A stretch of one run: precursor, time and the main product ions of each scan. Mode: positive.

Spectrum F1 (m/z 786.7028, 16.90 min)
57.071 20
60.082 10
71.086 19
85.102 12
86.097 47
116.968 11
125.000 24
184.073 271
195.036 13
284.331 31
340.393 25
592.674 999
593.677 170

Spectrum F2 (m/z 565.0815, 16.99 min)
116.968 653
118.984 42
134.978 25
152.989 21
159.014 30
161.030 18
184.855 37
192.897 24
195.036 999
196.040 26
252.955 14
268.949 70
295.002 14
310.996 61
329.007 92
353.043 28
371.054 728
372.057 29

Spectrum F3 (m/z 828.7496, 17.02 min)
71.086 20
85.102 11
116.968 156
134.978 14
184.073 20
195.036 189
237.082 148
284.331 25
340.393 24
592.674 999
593.677 134

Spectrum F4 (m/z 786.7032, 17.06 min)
57.071 23
60.081 17
71.086 18
85.102 10
86.097 82
116.968 23
125.000 41
184.073 429
195.036 26
284.331 24
340.393 19
592.674 999
593.677 170

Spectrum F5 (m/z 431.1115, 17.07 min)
116.968 904
134.978 67
152.989 30
165.091 12
178.145 12
195.036 999
196.039 21
237.082 799
237.107 12
238.086 28

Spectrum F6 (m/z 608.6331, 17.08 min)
55.055 14
57.071 42
58.066 671
69.070 26
71.086 36
83.086 30
85.102 29
97.101 22
268.299 370
269.302 20
286.310 24
296.331 671
297.335 41
340.356 97
341.396 15
356.351 74
590.621 65
608.628 999

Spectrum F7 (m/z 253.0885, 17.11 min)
59.061 999
60.065 11
81.070 11
90.916 13
95.086 11
108.927 739
116.968 572
126.937 129
132.963 182
134.978 14
150.956 53
150.973 32
152.989 16
168.984 465
193.003 70
193.019 13
195.036 424
211.031 60

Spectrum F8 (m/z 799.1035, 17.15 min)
86.097 24
125.000 15
184.073 120
217.018 999
218.021 26
235.028 12
262.252 17
264.268 27
393.034 14
411.046 240
412.048 13

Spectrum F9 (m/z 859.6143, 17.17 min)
60.081 11
67.055 20
69.071 11
81.070 25
86.097 62
95.086 28
109.101 19
116.968 679
125.000 36
134.978 25
152.989 19
184.073 329
185.076 23
195.036 999
196.039 22
369.351 12
599.499 22

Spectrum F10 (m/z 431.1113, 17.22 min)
116.968 956
134.978 65
152.989 35
195.036 999
196.039 26
237.082 711
238.086 29

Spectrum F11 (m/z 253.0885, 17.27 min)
59.061 999
90.916 22
92.023 37
95.086 11
108.927 672
114.953 10
116.968 564
126.937 97
132.963 180
134.978 27
150.955 34
150.973 38
152.989 14
168.984 454
193.003 34
195.036 406
211.031 38

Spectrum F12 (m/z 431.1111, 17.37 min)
92.025 14
116.968 893
134.978 76
152.989 39
195.036 999
196.040 18
237.082 819
238.086 19

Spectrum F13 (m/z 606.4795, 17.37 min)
57.071 48
59.061 96
69.070 31
71.086 47
83.086 33
85.101 23
116.968 595
195.036 999
196.040 24
217.017 185
218.021 69
268.299 53
282.315 29
284.331 26
296.331 50
300.326 26
324.361 26
412.451 125

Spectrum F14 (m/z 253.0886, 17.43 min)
59.061 999
90.916 32
92.021 16
98.984 10
108.927 751
109.101 11
116.968 509
126.937 115
132.963 182
134.978 24
150.955 50
150.973 25
168.984 500
193.003 46
193.019 14
195.036 439
211.031 49

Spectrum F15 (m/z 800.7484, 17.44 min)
67.055 31
79.055 31
81.070 41
82.066 98
86.097 40
93.070 40
125.000 35
184.073 283
217.018 383
218.021 132
262.252 60
264.268 999
265.272 63
280.263 50
411.046 62
412.049 68
502.497 130
782.737 164

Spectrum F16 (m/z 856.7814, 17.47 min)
68.964 12
68.968 53
69.079 10
71.086 19
85.102 10
116.968 142
134.978 13
195.036 182
237.082 156
312.362 22
340.392 20
620.706 999
621.709 188

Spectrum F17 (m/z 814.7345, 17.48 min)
57.071 28
60.082 11
68.964 12
68.968 52
71.086 28
81.070 10
85.102 13
86.097 45
95.086 17
116.968 20
125.000 22
184.073 243
185.077 16
195.036 24
312.362 23
340.393 25
620.706 999
621.709 182

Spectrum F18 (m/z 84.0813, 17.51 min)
53.003 291
55.055 999
59.011 59
84.081 369

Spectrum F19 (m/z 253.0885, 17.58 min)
59.061 999
90.916 16
92.022 25
98.985 12
108.927 828
116.968 519
126.937 156
132.963 206
134.979 12
150.956 50
150.973 29
168.984 571
193.003 36
193.020 12
195.036 424
211.030 49

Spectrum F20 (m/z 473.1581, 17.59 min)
59.061 12
71.086 12
92.021 75
103.076 17
116.968 904
134.978 84
152.989 54
195.036 999
196.039 13
208.986 11
232.980 10
237.058 18
237.082 837
238.085 14
262.704 10
311.254 11
375.911 11
413.266 55

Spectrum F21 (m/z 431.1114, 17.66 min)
92.023 23
116.968 868
117.971 12
134.978 55
152.989 40
194.052 11
195.036 999
196.040 21
237.083 654
238.087 24

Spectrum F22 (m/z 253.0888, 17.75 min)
59.061 999
90.916 34
92.018 12
92.024 30
95.086 13
108.927 678
116.968 529
126.937 116
132.963 170
134.978 11
150.956 39
150.973 39
168.984 533
193.002 35
195.036 425
211.012 13
211.030 69

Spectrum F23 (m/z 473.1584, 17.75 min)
59.061 12
92.022 71
116.968 812
134.978 69
152.989 19
195.036 999
196.039 18
237.083 600
238.087 36
342.927 12
413.266 35

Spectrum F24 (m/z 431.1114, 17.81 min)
92.018 12
92.025 16
116.968 871
134.978 70
152.989 27
195.036 999
196.039 18
237.083 900
238.086 30

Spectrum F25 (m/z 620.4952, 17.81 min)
57.071 40
58.066 17
69.070 18
71.086 29
85.102 18
92.019 21
116.968 662
134.978 29
152.989 16
195.036 999
196.039 31
268.298 13
269.303 13
325.364 19
326.368 16
338.377 22
340.393 17
426.466 65

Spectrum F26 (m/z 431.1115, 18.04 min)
116.968 878
134.978 60
152.989 36
195.036 999
196.039 33
237.083 761
238.086 22

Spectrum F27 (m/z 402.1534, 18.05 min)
70.053 155
83.061 122
92.022 210
105.070 38
108.081 45
173.021 104
188.068 49
198.052 43
200.068 87
212.068 130
216.063 47
229.094 38
241.094 224
257.089 91
267.074 41
374.147 999
375.151 116
402.152 117

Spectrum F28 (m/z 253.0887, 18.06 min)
59.061 999
90.916 29
98.984 12
108.927 636
116.968 463
126.937 106
132.963 152
150.955 36
150.974 22
168.984 463
193.003 29
193.021 12
195.036 429
211.031 54

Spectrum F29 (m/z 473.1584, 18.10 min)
59.061 10
92.021 51
116.968 909
134.978 89
152.988 29
195.036 999
237.083 847
238.086 14
413.263 11

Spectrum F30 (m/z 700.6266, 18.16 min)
55.019 458
57.071 20
61.012 20
71.086 33
73.029 95
85.102 24
87.027 21
89.006 492
105.001 19
115.021 325
143.016 999
144.019 30
161.026 93
413.308 464
414.312 50
431.319 30
683.599 119
684.603 22

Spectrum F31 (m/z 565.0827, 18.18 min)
116.968 580
118.984 41
134.978 24
152.989 13
159.015 32
161.030 15
184.856 37
192.897 24
195.036 999
196.039 28
252.955 14
268.949 69
295.001 12
310.996 63
329.007 98
353.044 27
371.054 647
372.058 36

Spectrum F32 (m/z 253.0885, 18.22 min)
59.061 999
90.917 28
108.927 651
116.968 527
126.937 110
132.963 151
134.979 11
150.955 47
150.974 26
152.989 12
168.984 485
193.003 33
195.036 393
196.040 12
211.031 59

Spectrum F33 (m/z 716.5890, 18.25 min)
57.071 50
58.063 50
58.066 53
71.086 40
73.029 29
81.070 15
85.101 14
92.022 65
95.086 17
116.968 559
152.989 15
195.036 802
254.283 27
268.300 12
296.332 26
369.352 29
522.560 999
523.563 137

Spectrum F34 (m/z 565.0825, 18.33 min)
92.024 11
116.968 604
118.984 45
134.979 20
152.988 19
159.015 36
161.031 18
184.856 31
192.897 23
195.036 999
196.040 25
268.949 68
295.001 13
310.996 64
329.007 103
353.043 28
371.054 691
372.058 34

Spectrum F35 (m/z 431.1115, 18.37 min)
92.019 11
92.025 14
116.968 819
134.978 55
152.989 31
195.036 999
196.040 20
237.083 756
238.087 16

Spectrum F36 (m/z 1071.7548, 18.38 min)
80.948 22
81.070 58
93.070 12
95.086 38
105.070 10
107.086 11
109.101 24
121.101 10
184.073 10
217.018 241
575.502 10
597.483 27
599.502 36
621.484 25
877.723 999
878.727 226

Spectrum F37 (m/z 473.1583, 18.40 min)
92.021 15
103.076 13
116.968 951
134.978 72
152.989 47
195.036 999
196.040 14
237.058 16
237.082 833
237.107 16
238.086 41
413.266 12

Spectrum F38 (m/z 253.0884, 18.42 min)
59.061 999
90.917 27
92.023 28
108.927 756
116.968 544
126.937 120
132.963 175
150.956 47
150.973 38
152.989 11
168.984 545
193.003 51
193.020 16
195.036 442
211.030 50

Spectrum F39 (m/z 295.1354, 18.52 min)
59.061 39
61.951 31
67.055 57
68.986 32
69.071 67
79.055 47
81.070 70
90.977 41
92.023 209
95.086 42
116.968 863
125.095 36
134.978 36
163.857 39
195.036 999
237.082 704
277.216 141

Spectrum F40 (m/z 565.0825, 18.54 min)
116.968 562
118.984 38
134.978 19
152.989 18
159.015 30
161.030 16
184.856 26
192.897 26
195.036 999
196.039 21
252.954 11
268.949 64
295.001 11
310.996 58
329.007 94
353.043 28
371.053 581
372.057 29

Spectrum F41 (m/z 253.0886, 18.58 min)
59.061 999
92.018 13
92.024 29
108.927 409
116.968 440
126.937 72
132.963 109
150.956 37
150.974 27
168.984 316
193.002 42
195.036 464
196.040 11
211.031 30

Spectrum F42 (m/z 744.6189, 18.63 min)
57.071 30
58.066 37
71.086 22
86.060 23
92.023 34
116.968 615
134.978 30
152.989 17
184.073 16
195.036 916
196.038 18
282.315 52
296.331 42
520.583 17
550.591 999
551.594 145

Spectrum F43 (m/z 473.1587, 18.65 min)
92.018 41
92.025 36
116.968 999
134.979 63
152.988 18
195.036 951
196.040 14
237.082 725
238.086 20

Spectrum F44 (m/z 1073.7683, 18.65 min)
80.949 21
81.070 40
83.086 10
95.086 39
109.102 20
216.923 23
217.018 343
575.505 27
577.520 25
597.483 17
599.503 19
601.519 25
623.500 29
879.739 999
880.741 202

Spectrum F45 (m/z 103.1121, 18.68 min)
53.003 230
58.066 103
59.050 133
60.045 232
60.053 140
60.081 62
61.029 999
61.054 23
67.990 25
72.081 22
74.097 420
75.100 22
79.912 21
95.056 22

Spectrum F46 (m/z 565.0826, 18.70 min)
57.070 18
116.968 536
118.984 35
134.978 22
159.015 33
161.030 18
184.856 33
192.897 15
195.036 999
196.039 20
268.949 64
295.002 22
310.996 66
329.007 98
338.377 32
353.044 27
371.054 725
372.057 24

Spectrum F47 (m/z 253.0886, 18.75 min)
59.061 981
90.916 35
92.022 53
98.984 13
108.927 999
116.968 472
126.937 131
132.963 227
134.979 30
150.955 44
150.974 40
152.989 12
168.984 706
193.003 31
193.019 15
195.036 433
196.039 10
211.031 90

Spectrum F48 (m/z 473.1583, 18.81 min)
92.021 36
116.968 890
134.978 74
152.989 38
195.036 999
196.039 20
237.082 728
238.086 32
413.266 21

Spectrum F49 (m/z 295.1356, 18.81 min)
59.061 109
67.055 31
71.086 36
76.085 21
81.071 43
90.977 54
92.020 112
93.070 24
95.086 30
116.968 724
134.979 36
195.036 999
222.758 27
237.060 49
237.083 711
277.216 34

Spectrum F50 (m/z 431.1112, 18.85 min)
92.020 26
116.968 940
134.978 68
152.989 33
194.052 15
195.036 999
196.039 20
237.082 779
238.086 19

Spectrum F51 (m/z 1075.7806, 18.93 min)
80.948 18
81.070 31
95.086 31
97.968 18
97.975 41
109.101 10
216.923 20
217.018 435
577.517 33
599.497 41
603.538 19
625.516 38
881.755 999
882.758 201

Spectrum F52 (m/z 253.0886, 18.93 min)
59.061 999
90.916 32
92.023 47
98.985 14
108.927 888
116.968 556
126.937 126
132.963 196
134.978 12
150.956 47
150.973 34
168.984 614
193.003 44
195.036 405
196.039 13
211.030 77

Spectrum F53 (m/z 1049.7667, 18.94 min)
80.949 14
81.071 17
95.084 50
189.945 14
195.035 15
216.922 16
217.017 623
218.021 15
310.675 11
375.820 12
454.884 12
577.515 48
599.497 41
645.043 12
753.242 13
855.738 999
856.740 153
961.175 13

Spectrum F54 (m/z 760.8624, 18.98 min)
57.071 35
60.081 19
71.086 33
73.029 13
86.097 161
125.000 92
184.073 999
185.076 64
186.076 17
631.178 10
668.871 10
760.861 492

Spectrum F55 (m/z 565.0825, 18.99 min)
71.086 11
92.020 18
116.968 599
118.984 43
134.979 28
152.989 17
159.015 30
161.030 14
184.856 40
192.898 23
195.036 999
196.039 26
268.949 78
310.996 63
329.006 102
353.042 24
371.053 697
372.057 34

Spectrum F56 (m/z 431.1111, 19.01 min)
90.977 13
116.968 839
134.978 51
152.989 36
194.052 17
195.036 999
196.040 21
237.083 738
238.086 27

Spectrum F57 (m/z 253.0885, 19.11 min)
59.061 999
90.916 26
92.019 15
92.024 10
95.086 11
98.985 13
108.927 823
116.968 520
126.937 122
132.963 150
134.978 23
150.955 56
150.974 35
168.984 576
193.003 47
193.019 10
195.036 462
211.030 74

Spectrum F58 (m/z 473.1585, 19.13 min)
116.968 921
134.978 78
152.989 29
195.036 999
196.039 23
237.082 789
238.086 33
413.265 30

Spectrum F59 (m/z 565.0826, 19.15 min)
116.968 662
118.984 46
134.979 28
152.989 19
159.015 34
161.030 14
184.856 37
192.897 21
195.036 999
196.039 27
268.949 77
310.995 59
329.006 87
353.043 28
371.054 662
372.057 41

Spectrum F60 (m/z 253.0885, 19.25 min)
59.061 765
90.916 29
92.024 26
98.984 12
108.927 999
116.968 433
126.937 160
132.963 238
134.978 20
150.956 41
150.973 46
168.984 792
193.003 39
193.020 18
195.036 370
211.031 84

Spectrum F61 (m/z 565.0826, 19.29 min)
92.021 17
116.968 610
118.983 37
134.978 26
152.989 18
159.015 32
161.030 17
184.856 25
192.897 23
195.036 999
196.039 21
268.949 66
295.001 14
310.996 56
329.007 88
353.044 27
371.053 700
372.056 32

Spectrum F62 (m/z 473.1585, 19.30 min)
116.968 975
118.984 13
134.978 69
152.989 27
195.036 999
196.039 33
237.082 752
238.086 35
413.266 28

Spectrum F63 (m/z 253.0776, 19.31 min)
59.061 815
90.916 39
108.927 999
116.968 409
126.937 146
132.963 217
150.955 43
150.973 46
168.984 750
193.002 32
193.020 17
195.036 367
211.030 88

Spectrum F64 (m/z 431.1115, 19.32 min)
116.968 863
134.978 57
152.989 34
195.036 999
196.040 28
237.082 860
238.086 25

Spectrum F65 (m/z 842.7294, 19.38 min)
92.024 23
116.968 668
134.978 47
152.989 23
195.036 999
196.040 11
237.083 807
238.086 28

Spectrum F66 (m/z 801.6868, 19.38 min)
57.071 71
58.066 75
71.086 26
86.097 28
116.968 846
184.073 281
195.036 999
196.040 73
217.018 173
218.021 26
282.315 26
296.329 26
412.049 26
413.056 19
606.653 735
607.657 615
608.661 28
801.682 26

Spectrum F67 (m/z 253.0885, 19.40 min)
59.061 757
90.916 38
108.927 999
116.968 427
126.937 181
132.963 222
150.956 41
150.973 39
168.984 749
193.002 39
193.020 18
195.036 285
211.031 91

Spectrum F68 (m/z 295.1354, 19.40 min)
59.061 43
81.070 36
85.101 22
90.977 52
92.023 47
93.070 21
95.086 21
116.968 853
121.101 22
134.914 22
135.080 23
143.000 22
151.921 21
152.989 31
190.842 19
195.036 999
237.083 656
277.216 99

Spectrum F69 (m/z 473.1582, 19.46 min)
116.968 849
134.978 64
152.989 39
195.036 999
196.039 31
237.082 854
238.086 32
413.264 35

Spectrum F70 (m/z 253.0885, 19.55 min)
59.061 546
90.916 37
92.022 15
98.984 17
108.927 999
114.952 20
116.968 354
126.937 174
132.963 225
150.955 42
150.973 52
168.984 782
193.003 29
193.021 18
195.036 256
211.031 82

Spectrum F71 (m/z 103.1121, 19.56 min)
53.003 320
58.066 226
59.050 175
60.045 210
60.053 165
60.081 52
61.029 999
67.990 21
72.081 45
74.097 538
75.101 27
92.020 156

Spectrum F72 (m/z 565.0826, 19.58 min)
116.968 633
118.984 45
134.979 22
152.989 15
159.015 36
161.031 15
184.856 36
192.898 24
195.036 999
196.039 25
252.954 16
268.949 75
310.997 56
329.007 80
353.042 27
371.054 636
372.056 30

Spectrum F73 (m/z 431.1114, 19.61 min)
116.968 999
134.978 63
152.989 35
195.036 982
196.040 17
237.082 902
238.085 29

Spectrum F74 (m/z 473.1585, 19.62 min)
116.968 848
117.971 16
134.978 65
152.989 33
195.036 999
196.039 29
237.083 628
238.086 27
413.264 11

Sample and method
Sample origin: Homo sapiens
Mass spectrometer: Q-Exactive MS
Study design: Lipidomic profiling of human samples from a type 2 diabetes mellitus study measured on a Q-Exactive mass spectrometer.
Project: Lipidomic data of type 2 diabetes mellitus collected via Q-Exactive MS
